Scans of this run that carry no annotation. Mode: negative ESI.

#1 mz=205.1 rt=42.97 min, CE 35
187.1 → 100
160.9 → 3

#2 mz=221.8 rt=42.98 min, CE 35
203.9 → 100
203.1 → 16
221.9 → 10
206.2 → 6
176.0 → 4

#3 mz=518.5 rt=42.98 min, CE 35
482.1 → 100
474.2 → 96
422.7 → 95
407.9 → 75
472.1 → 68
499.9 → 60
496.0 → 46
447.2 → 46
364.4 → 27
491.3 → 26
446.4 → 25
495.2 → 23

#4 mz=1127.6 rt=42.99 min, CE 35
1125.6 → 100
1110.3 → 16

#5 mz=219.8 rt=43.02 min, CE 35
201.1 → 100
202.0 → 36
219.8 → 3
173.2 → 2

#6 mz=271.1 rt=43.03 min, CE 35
225.0 → 100
253.1 → 17
226.9 → 8
243.1 → 2

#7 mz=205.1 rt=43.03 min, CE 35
187.1 → 100

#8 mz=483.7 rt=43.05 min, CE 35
437.9 → 100
464.9 → 85
448.3 → 79
470.0 → 61
465.8 → 56
305.8 → 51
437.0 → 34
440.8 → 34
439.2 → 32
335.0 → 29
392.7 → 26
469.0 → 22
396.4 → 21
337.0 → 21
283.4 → 18
483.8 → 18
307.9 → 17
339.0 → 16
309.4 → 16
220.0 → 16
336.3 → 14
349.0 → 12

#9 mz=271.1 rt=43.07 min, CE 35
225.0 → 100
253.2 → 24
197.0 → 3

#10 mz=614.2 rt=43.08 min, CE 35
595.4 → 100
567.7 → 72
515.8 → 67
537.7 → 58
507.8 → 42
521.6 → 25
605.0 → 13
596.9 → 11
401.6 → 11
553.1 → 9

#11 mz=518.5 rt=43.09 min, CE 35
482.1 → 100
509.0 → 100
499.6 → 96
500.8 → 83
423.3 → 62
191.8 → 44
472.1 → 35
518.5 → 30
454.0 → 27
444.0 → 26
474.3 → 21
430.8 → 17
473.2 → 14
456.4 → 13
453.2 → 11
496.3 → 9

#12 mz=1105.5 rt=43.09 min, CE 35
894.0 → 100
1086.2 → 79
1065.3 → 77
1064.6 → 28
1105.1 → 14

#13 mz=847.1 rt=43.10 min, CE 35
836.3 → 100
828.8 → 85
789.9 → 72
804.3 → 21
821.4 → 19
750.7 → 13
847.5 → 12
818.7 → 10
719.4 → 6

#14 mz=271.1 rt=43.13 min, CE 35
225.1 → 100
252.9 → 25
227.2 → 4

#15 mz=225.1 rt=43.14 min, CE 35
207.0 → 100
209.0 → 4
179.1 → 3
180.9 → 3

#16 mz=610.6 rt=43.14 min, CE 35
564.1 → 100
301.4 → 75
588.8 → 55
582.2 → 53
591.9 → 46
521.0 → 43
610.7 → 42
593.5 → 41
587.7 → 38
602.0 → 32
590.4 → 30
565.0 → 18
567.0 → 15

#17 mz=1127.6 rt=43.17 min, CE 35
1119.1 → 100
1083.8 → 11

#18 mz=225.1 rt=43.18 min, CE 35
207.0 → 100
209.1 → 7
180.9 → 3
179.0 → 3

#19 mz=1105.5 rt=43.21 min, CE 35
1105.2 → 100
1086.0 → 75
971.7 → 11

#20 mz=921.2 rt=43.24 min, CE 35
874.9 → 100
903.7 → 33
580.6 → 29
884.8 → 17
900.5 → 13
847.8 → 9
906.8 → 7

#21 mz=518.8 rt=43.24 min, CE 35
472.1 → 100
473.5 → 44
501.1 → 41
365.4 → 38
481.9 → 36
483.2 → 30
499.6 → 25
500.4 → 24
444.9 → 18
430.8 → 10
450.5 → 9
456.5 → 8
405.1 → 8
518.9 → 5

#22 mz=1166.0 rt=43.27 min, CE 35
1005.9 → 100
1139.7 → 91
1133.8 → 76
1125.7 → 50
906.2 → 24
544.1 → 14
1129.7 → 11
1069.8 → 4

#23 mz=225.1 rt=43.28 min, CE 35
207.2 → 100
208.9 → 3

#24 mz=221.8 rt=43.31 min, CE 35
203.7 → 100
178.0 → 8
185.9 → 5
176.1 → 4

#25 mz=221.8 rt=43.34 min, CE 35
203.9 → 100
203.2 → 47
177.5 → 29
221.9 → 11
205.1 → 9
206.9 → 7
205.9 → 6
183.8 → 6
75.0 → 4
178.3 → 3
145.2 → 3
185.5 → 3
154.8 → 3

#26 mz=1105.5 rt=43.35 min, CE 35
1105.1 → 100
894.4 → 48
1096.2 → 34
1087.2 → 30
1002.7 → 12
1017.4 → 12

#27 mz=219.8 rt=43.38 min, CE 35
201.2 → 100
202.1 → 36
175.1 → 6
220.0 → 3
203.1 → 2

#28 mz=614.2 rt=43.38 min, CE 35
567.8 → 100
570.1 → 82
539.8 → 80
545.9 → 76
525.4 → 64
595.5 → 44
600.7 → 29
596.7 → 18
522.3 → 16
530.7 → 14
529.2 → 14
518.8 → 13

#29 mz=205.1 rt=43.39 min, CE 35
187.0 → 100

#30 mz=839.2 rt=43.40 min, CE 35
792.5 → 100
808.6 → 40
799.2 → 31
346.3 → 21
772.8 → 16
820.7 → 13
763.0 → 11
657.1 → 11
770.9 → 4

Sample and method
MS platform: LTQ-FT (Thermo Fisher Scientific)
Sample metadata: blank injection
Dataset: LC-MS analysis of parsley
